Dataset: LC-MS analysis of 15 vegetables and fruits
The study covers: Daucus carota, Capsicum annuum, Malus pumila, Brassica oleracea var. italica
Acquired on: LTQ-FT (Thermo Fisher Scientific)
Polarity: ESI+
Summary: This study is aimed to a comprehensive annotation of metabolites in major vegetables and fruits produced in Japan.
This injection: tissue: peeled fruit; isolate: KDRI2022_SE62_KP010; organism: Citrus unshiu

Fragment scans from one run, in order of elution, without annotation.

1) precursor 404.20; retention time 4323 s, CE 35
244.73		3.2
281.05		3.1
337.16		6.6
341.26		22.4
355.22		16.4
373.08		3.8
386.25		28.1
387.16		100.0

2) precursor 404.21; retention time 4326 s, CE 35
337.25		3.9
341.15		9.7
355.25		8.7
369.31		4.0
386.44		24.4
387.13		100.0

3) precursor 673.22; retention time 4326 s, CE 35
351.17		29.2
352.94		21.5
425.35		21.7
455.55		28.9
481.43		18.7
543.13		24.2
578.41		18.4
595.47		16.7
625.38		18.5
627.14		100.0
629.66		18.4
636.54		63.3
645.94		16.7
655.09		90.5

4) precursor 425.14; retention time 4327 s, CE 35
207.33		9.5
237.09		15.2
252.71		10.1
304.38		100.0
305.38		28.4
336.93		10.7
339.47		11.4
351.26		19.1
365.34		37.4
367.17		20.5
379.03		16.7
389.24		21.3
406.16		48.2
407.21		86.3

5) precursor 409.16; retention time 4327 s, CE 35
275.19		9.7
289.10		44.1
321.28		7.1
334.19		7.6
349.28		19.3
351.21		18.8
363.26		7.2
365.11		10.1
372.32		5.5
373.29		5.7
379.25		7.9
380.76		7.2
390.43		100.0
391.36		55.0

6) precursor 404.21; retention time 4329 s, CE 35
341.28		4.0
386.52		16.8
387.23		100.0

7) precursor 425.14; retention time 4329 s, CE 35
237.30		12.5
267.16		10.7
277.43		9.9
304.39		100.0
305.42		16.9
343.09		11.5
351.16		16.1
365.22		30.8
367.27		21.8
379.18		19.8
389.21		28.2
406.23		52.3
407.19		86.8
416.10		7.8

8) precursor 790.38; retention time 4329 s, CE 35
263.54		56.0
333.46		40.4
461.48		39.8
497.17		42.0
542.05		45.2
593.67		79.1
600.46		37.7
604.79		57.1
630.06		44.9
656.46		47.1
658.28		47.1
746.77		63.7
771.37		47.8
772.37		100.0

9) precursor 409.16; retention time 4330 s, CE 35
236.96		9.2
250.15		6.8
289.16		97.1
290.16		6.3
293.20		10.7
318.97		8.7
349.38		11.0
363.06		13.5
365.36		5.7
372.21		6.9
373.23		6.1
379.29		7.2
390.47		100.0
391.36		59.2

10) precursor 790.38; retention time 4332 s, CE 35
283.16		39.9
404.15		58.6
469.62		35.3
524.50		71.9
546.30		42.7
604.88		59.8
655.69		39.0
661.10		82.8
729.37		43.1
739.70		35.2
740.52		100.0
754.51		48.4
767.67		48.3
771.43		61.2

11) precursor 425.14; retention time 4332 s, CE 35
161.18		12.2
176.94		13.1
223.26		13.8
237.02		15.3
265.27		13.7
304.41		100.0
306.16		25.6
323.06		14.8
365.28		40.5
366.03		14.7
382.63		12.8
392.49		12.8
398.35		14.2
407.15		82.9

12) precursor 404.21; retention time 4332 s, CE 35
387.48		19.2
388.14		100.0
